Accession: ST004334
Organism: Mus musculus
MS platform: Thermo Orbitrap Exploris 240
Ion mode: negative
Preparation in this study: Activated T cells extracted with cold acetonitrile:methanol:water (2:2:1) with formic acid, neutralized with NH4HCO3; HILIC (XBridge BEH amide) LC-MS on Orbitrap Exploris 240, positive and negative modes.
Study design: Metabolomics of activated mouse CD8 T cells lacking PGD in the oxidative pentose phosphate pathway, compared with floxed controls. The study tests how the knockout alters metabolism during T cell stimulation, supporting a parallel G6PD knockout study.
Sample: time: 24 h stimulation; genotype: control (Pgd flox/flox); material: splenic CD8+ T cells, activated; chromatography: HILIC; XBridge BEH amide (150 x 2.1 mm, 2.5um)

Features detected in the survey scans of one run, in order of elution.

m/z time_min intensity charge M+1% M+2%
389.035 3.17 4.3e4 - - -
794.555 3.19 1.3e5 - - -
764.564 3.19 3.5e4 - - -
297.134 3.19 3.4e4 - - -
190.054 3.19 2.9e4 - - -
820.572 3.21 3.8e5 1 52 -
847.591 3.21 6.8e4 1 47 -
351.101 3.21 3.7e4 - - -
454.317 3.22 5.5e4 1 30 -
99.006 3.22 5.0e4 - - -
641.091 3.22 3.6e4 - - -
168.836 3.22 2.8e4 - - -
213.784 3.24 4.2e5 - - -
134.865 3.24 4.2e5 - - -
215.781 3.24 2.6e5 - - -
211.786 3.24 2.0e5 - - -
100.986 3.24 1.5e5 - - -
217.779 3.24 6.4e4 - - -
119.035 3.24 5.2e4 - - -
257.734 3.24 3.9e4 - - -
122.968 3.24 3.1e4 - - -
146.966 3.26 7.7e4 - - -
259.732 3.26 4.4e4 - - -
751.549 3.27 4.2e4 - - -
791.544 3.29 4.7e4 - - -
88.040 3.31 1.4e5 - - -
426.285 3.32 2.8e4 - - -
767.527 3.34 3.1e4 - - -
281.249 3.39 2.6e5 - - -
132.868 3.41 3.8e5 - - -
255.223 3.41 4.5e4 - - -
277.018 3.41 3.6e4 - - -
81.046 3.43 4.6e5 - - -
279.233 3.43 1.7e5 1 18 -
180.813 3.43 1.2e5 - - -
178.815 3.44 3.0e5 - - -
176.817 3.44 1.9e5 - - -
222.765 3.44 4.5e4 - - -
269.249 3.46 2.7e5 1 17 -
267.748 3.46 3.0e4 - - -
224.763 3.46 2.9e4 - - -
248.973 3.46 2.8e4 - - -
119.017 3.48 3.1e5 - - -
140.919 3.48 1.8e5 - - -
255.225 3.48 9.8e4 1 16 -
123.902 3.50 3.7e5 - - -
142.917 3.50 1.8e5 - - -
130.059 3.50 6.0e4 - - -
253.218 3.53 8.1e4 1 17 19
227.691 3.53 5.1e4 - - -
447.134 3.53 2.7e4 - - -
370.277 3.55 1.4e5 1 21 -
255.242 3.55 9.5e4 1 18 -
255.240 3.55 7.5e4 1 23 -
87.009 3.57 5.5e5 - - -
121.030 3.57 4.6e5 - - -
134.865 3.57 3.8e5 - - -
132.868 3.57 3.7e5 - - -
112.986 3.57 3.7e5 - - -
167.837 3.57 3.1e5 - - -
241.218 3.59 4.9e5 1 14 -
314.216 3.59 3.8e4 - - -
121.030 3.61 4.5e5 - - -
342.246 3.61 2.4e5 1 17 5
119.017 3.63 2.7e5 - - -
99.009 3.65 5.4e4 - - -
147.012 3.65 3.3e4 - - -
103.999 3.67 2.9e4 - - -
132.868 3.69 4.5e5 - - -
167.837 3.71 4.3e5 - - -
134.895 3.73 5.3e5 - - -
118.005 3.73 1.9e5 - - -
208.935 3.73 1.3e5 - - -
210.932 3.73 4.4e4 - - -
194.906 3.73 3.5e4 - - -
213.186 3.75 1.8e5 1 11 -
329.153 3.75 4.1e4 - - -
112.986 3.77 4.6e5 - - -
125.900 3.77 2.9e5 - - -
158.061 3.77 2.4e5 - - -
353.042 3.77 5.0e4 - - -
308.116 3.79 3.9e5 - - -
80.917 3.79 3.9e5 - - -
293.176 3.79 3.1e5 1 15 -
118.005 3.79 2.2e5 - - -
176.021 3.79 5.6e4 - - -
205.160 3.81 2.5e5 - - -
387.037 3.81 9.5e4 1 15 95
88.040 3.81 9.2e4 - - -
165.021 3.81 5.6e4 - - -
166.016 3.81 4.9e4 - - -
265.148 3.81 3.5e4 - - -
434.083 3.81 2.9e4 - - -
209.095 3.83 9.3e4 - - -
119.976 3.83 7.3e4 - - -
132.929 3.83 3.9e4 - - -
172.991 3.83 3.0e4 - - -
417.321 3.83 3.0e4 1 25 -
185.155 3.85 3.0e5 1 8 -
223.798 3.85 2.6e5 - - -
221.801 3.85 1.6e5 - - -
269.212 3.85 1.6e5 1 16 -
244.138 3.85 1.5e5 - - -
352.040 3.85 1.4e5 2 22 -
297.244 3.85 1.4e5 1 14 -
130.931 3.85 1.1e5 - - -
179.035 3.85 6.4e4 - - -
89.015 3.85 4.9e4 - - -
335.153 3.85 3.7e4 2 32 -
157.872 3.85 3.4e4 - - -
225.796 3.87 1.3e5 - - -
116.004 3.87 6.3e4 - - -
128.999 3.87 4.4e4 - - -
280.070 3.87 4.1e4 - - -
118.001 3.87 4.0e4 - - -
230.122 3.87 3.9e4 - - -
227.793 3.87 3.0e4 - - -
134.866 3.89 5.1e5 - - -
169.834 3.91 6.0e5 - - -
157.123 3.91 4.9e5 1 11 -
125.900 3.91 4.1e5 - - -
136.892 3.91 2.2e5 - - -
94.925 3.91 1.5e5 - - -
236.075 3.91 1.1e5 - - -
170.833 3.91 9.6e4 - - -
135.895 3.91 6.7e4 - - -
168.836 3.91 5.0e4 - - -
312.908 3.91 4.9e4 - - -
250.982 3.91 4.6e4 - - -
172.830 3.91 3.5e4 - - -
277.060 3.91 2.9e4 - - -
188.075 3.93 1.3e5 - - -
123.902 3.95 6.2e5 - - -
530.091 3.95 3.0e5 1 24 -
114.936 3.95 2.9e5 - - -
255.114 3.95 2.1e5 - - -
299.259 3.95 1.5e5 - - -
278.995 3.95 1.0e5 - - -
359.545 3.95 8.5e4 - - -
153.982 3.95 6.7e4 - - -
214.833 3.95 4.6e4 - - -
178.047 3.95 4.0e4 - - -
255.631 3.95 3.9e4 - - -
242.547 3.95 3.7e4 - - -
202.091 3.97 5.2e5 1 7 -
204.067 3.97 5.1e5 1 10 -
195.079 3.97 4.9e5 1 8 5
289.102 3.97 4.7e5 1 17 -
271.228 3.97 4.7e5 1 16 -
615.232 3.97 3.8e5 - - -
333.593 3.97 3.4e5 - - -
221.118 3.97 3.3e5 - - -
277.007 3.97 2.8e5 - - -
131.071 3.97 2.5e5 - - -
213.150 3.97 2.5e5 - - -
279.004 3.97 2.1e5 - - -
225.008 3.97 2.0e5 - - -
185.082 3.97 1.7e5 - - -
187.097 3.97 1.7e5 - - -
323.107 3.97 1.6e5 - - -
165.056 3.97 1.6e5 - - -
313.239 3.97 1.4e5 - - -
335.223 3.97 1.2e5 - - -
209.155 3.97 1.2e5 - - -
173.118 3.97 1.2e5 - - -
311.223 3.97 1.1e5 - - -
407.632 3.97 1.1e5 2 38 -
235.181 3.97 1.0e5 - - -
365.116 3.97 9.9e4 1 21 -
243.196 3.97 9.4e4 - - -
641.211 3.97 8.8e4 - - -
259.119 3.97 8.1e4 - - -
127.076 3.97 8.0e4 - - -
227.165 3.97 7.3e4 - - -
153.056 3.97 7.3e4 - - -
305.097 3.97 7.2e4 - - -
181.063 3.97 7.0e4 - - -
227.129 3.97 6.8e4 - - -
151.076 3.97 6.4e4 - - -
216.106 3.97 6.2e4 - - -
283.192 3.97 6.0e4 - - -
157.992 3.97 5.9e4 - - -
482.175 3.97 5.9e4 - - -
88.040 3.97 5.8e4 - - -
163.040 3.97 5.8e4 - - -
146.025 3.97 5.7e4 - - -
667.191 3.97 5.6e4 - - -
141.092 3.97 5.2e4 - - -
192.049 3.97 5.2e4 - - -
155.071 3.97 5.0e4 - - -
213.077 3.97 4.9e4 - - -
699.217 3.97 4.7e4 - - -
351.216 3.97 4.7e4 - - -
287.086 3.97 4.6e4 - - -
329.094 3.97 4.5e4 - - -
277.129 3.97 4.4e4 - - -
361.237 3.97 4.3e4 - - -
365.098 3.97 4.1e4 - - -
317.160 3.97 4.1e4 - - -
170.082 3.97 4.0e4 - - -
163.076 3.97 3.9e4 - - -
337.238 3.97 3.7e4 - - -
169.123 3.97 3.6e4 - - -
211.098 3.97 3.6e4 - - -
83.025 3.97 3.5e4 - - -
190.051 3.97 3.4e4 - - -
370.127 3.97 3.4e4 - - -
151.040 3.97 3.4e4 - - -
255.124 3.97 3.2e4 - - -
76.778 3.97 3.2e4 - - -
359.221 3.97 3.2e4 - - -
99.008 3.97 3.2e4 - - -
359.082 3.97 3.1e4 - - -
321.092 3.97 3.1e4 - - -
281.001 3.97 3.1e4 - - -
185.045 3.97 3.1e4 - - -
209.082 3.97 3.1e4 - - -
157.051 3.97 3.1e4 - - -
127.040 3.97 3.0e4 - - -
245.139 3.97 2.9e4 - - -
369.144 3.97 2.9e4 - - -
226.007 3.97 2.9e4 - - -
177.092 3.97 2.9e4 - - -
273.134 3.97 2.8e4 - - -
147.045 3.97 2.7e4 - - -
225.150 3.97 2.6e4 - - -
764.525 3.98 5.7e5 1 51 -
722.514 3.98 5.4e5 1 42 -
738.509 3.98 4.5e5 1 49 -
762.509 3.98 4.2e5 1 51 -
73.030 3.98 3.7e5 - - -
233.093 3.98 3.6e5 - - -
748.530 3.98 3.5e5 - - -
746.514 3.98 3.0e5 1 45 -
790.540 3.98 2.9e5 1 53 -
117.056 3.98 2.9e5 - - -
171.103 3.98 2.8e5 - - -
750.546 3.98 2.8e5 - - -
842.555 3.98 2.7e5 1 42 -
185.118 3.98 2.1e5 - - -
215.015 3.98 2.1e5 - - -
95.025 3.98 1.8e5 - - -
199.134 3.98 1.6e5 - - -
227.691 3.98 1.6e5 - - -
91.055 3.98 1.5e5 - - -
347.080 3.98 1.4e5 - - -
742.540 3.98 1.3e5 - - -
285.207 3.98 1.2e5 - - -
365.069 3.98 1.2e5 1 13 38
740.525 3.98 1.2e5 1 38 -
716.525 3.98 1.2e5 1 37 -
201.113 3.98 1.0e5 - - -
320.102 3.98 9.8e4 2 42 -
266.074 3.98 9.3e4 - - -
714.509 3.98 8.7e4 1 55 -
187.134 3.98 8.5e4 - - -
315.254 3.98 8.3e4 - - -
353.232 3.98 8.1e4 - - -
159.103 3.98 8.0e4 - - -
215.165 3.98 7.8e4 - - -
179.038 3.98 7.2e4 - - -
217.012 3.98 7.1e4 - - -
377.232 3.98 7.1e4 - - -
194.046 3.98 6.7e4 - - -
145.087 3.98 6.3e4 - - -
171.066 3.98 6.3e4 - - -
243.124 3.98 6.1e4 - - -
211.134 3.98 5.5e4 - - -
247.120 3.98 5.2e4 - - -
215.129 3.98 5.2e4 - - -
239.129 3.98 5.0e4 - - -
287.223 3.98 5.0e4 - - -
329.234 3.98 4.8e4 - - -
205.054 3.98 4.7e4 - - -
217.144 3.98 4.4e4 - - -
157.087 3.98 4.3e4 - - -
688.493 3.98 4.2e4 - - -
173.082 3.98 4.2e4 - - -
215.093 3.98 4.1e4 - - -
71.014 3.98 4.0e4 - - -
113.061 3.98 4.0e4 - - -
169.087 3.98 3.7e4 - - -
183.103 3.98 3.7e4 - - -
236.093 3.98 3.3e4 - - -
199.098 3.98 3.2e4 - - -
257.176 3.98 3.1e4 - - -
189.113 3.98 3.0e4 - - -
349.605 3.98 2.7e4 - - -
159.066 3.98 2.7e4 - - -
160.044 4.00 3.3e5 - - -
70.946 4.00 3.0e5 - - -
72.943 4.00 2.5e5 - - -
820.572 4.00 1.8e5 1 48 16
98.025 4.00 1.4e5 - - -
844.568 4.00 1.4e5 1 53 -
333.111 4.00 1.3e5 - - -
816.533 4.00 1.1e5 - - -
818.555 4.00 1.1e5 1 59 -
301.015 4.00 9.3e4 - - -
846.589 4.00 7.1e4 - - -
818.593 4.00 5.5e4 - - -
467.063 4.00 4.2e4 - - -
283.119 4.00 4.1e4 - - -
816.576 4.00 4.0e4 - - -
74.025 4.00 3.7e4 - - -
74.940 4.00 3.5e4 - - -
171.832 4.02 3.7e5 - - -
178.051 4.02 3.6e5 - - -
297.135 4.02 1.6e5 - - -
794.552 4.02 8.9e4 1 45 27
158.082 4.02 8.7e4 - - -
176.039 4.02 6.5e4 - - -
335.109 4.02 3.8e4 - - -
145.051 4.02 3.1e4 - - -
357.154 4.03 5.3e4 - - -
103.040 4.03 4.7e4 - - -
123.902 4.05 6.1e5 - - -
112.986 4.05 4.2e5 - - -
125.900 4.05 4.1e5 - - -
792.539 4.05 1.2e5 1 48 -
641.091 4.05 3.0e4 - - -
790.561 4.07 3.1e4 1 42 -
223.798 4.09 5.1e4 - - -
119.017 4.11 2.5e5 - - -
766.524 4.11 1.4e5 1 49 -
740.501 4.12 6.8e4 1 44 -
764.545 4.12 4.4e4 1 41 -
73.030 4.14 3.2e5 1 4 -
121.041 4.14 2.9e5 1 4 -
345.091 4.16 4.8e4 - - -
738.493 4.16 3.4e4 1 45 -
279.081 4.20 2.2e5 1 13 4
768.532 4.20 5.6e4 1 42 25
178.051 4.21 4.2e5 1 7 -
315.058 4.21 7.7e4 1 16 38
173.829 4.23 4.4e5 - - -
136.892 4.23 2.3e5 - - -
135.895 4.23 6.9e4 - - -
136.863 4.25 2.4e5 - - -
166.018 4.25 1.2e5 - - -
190.054 4.25 6.8e4 - - -
175.826 4.25 3.1e4 - - -
181.051 4.25 2.7e4 - - -
526.165 4.27 1.9e5 1 27 4
227.693 4.27 1.3e5 - - -
227.690 4.27 1.2e5 - - -
197.808 4.29 2.3e5 - - -
195.811 4.29 1.7e5 - - -
199.805 4.29 1.1e5 - - -
74.962 4.29 5.0e4 - - -
169.830 4.29 2.8e4 - - -
313.130 4.33 3.8e5 1 14 -
149.061 4.33 1.3e5 1 8 -
162.839 4.33 5.5e4 - - -
286.912 4.33 4.3e4 - - -
167.840 4.33 2.7e4 - - -
373.149 4.33 2.7e4 - - -
208.935 4.35 4.4e5 - - -
94.925 4.35 3.5e5 - - -
210.932 4.35 1.8e5 - - -
174.829 4.35 6.2e4 - - -
160.842 4.35 4.8e4 - - -
152.884 4.35 4.2e4 - - -
150.887 4.35 4.0e4 - - -
92.928 4.37 5.2e5 - - -
252.979 4.37 5.2e4 - - -
209.934 4.37 3.6e4 1 18 42
170.997 4.37 2.7e4 - - -
172.831 4.39 2.3e5 - - -
194.906 4.39 5.2e4 - - -
179.038 4.39 4.2e4 - - -
336.899 4.39 3.4e4 1 21 -
250.982 4.41 1.5e5 - - -
119.976 4.41 9.8e4 - - -
313.909 4.41 3.3e4 - - -
293.029 4.41 3.2e4 - - -
125.900 4.43 3.5e5 - - -
134.047 4.45 8.0e4 - - -
225.026 4.45 3.8e4 - - -
70.946 4.48 2.6e5 - - -
356.102 4.48 4.0e4 1 25 -
296.083 4.48 2.9e4 1 22 -
170.833 4.50 3.2e5 1 4 -
332.059 4.50 1.8e5 1 19 32
155.002 4.50 1.1e5 - - -
324.086 4.50 2.9e4 - - -
168.836 4.54 1.9e5 - - -
335.091 4.54 3.5e4 - - -
70.946 4.58 3.5e5 - - -
72.943 4.58 2.8e5 - - -
128.999 4.58 1.7e5 - - -
293.055 4.58 7.1e4 1 11 29
153.982 4.62 1.1e5 - - -
174.829 4.65 5.1e4 - - -
70.946 4.67 4.6e5 - - -
111.020 4.67 2.0e5 - - -
223.029 4.67 4.1e4 - - -
89.025 4.71 5.6e5 - - -
123.902 4.71 4.7e5 - - -
94.925 4.71 3.3e5 - - -
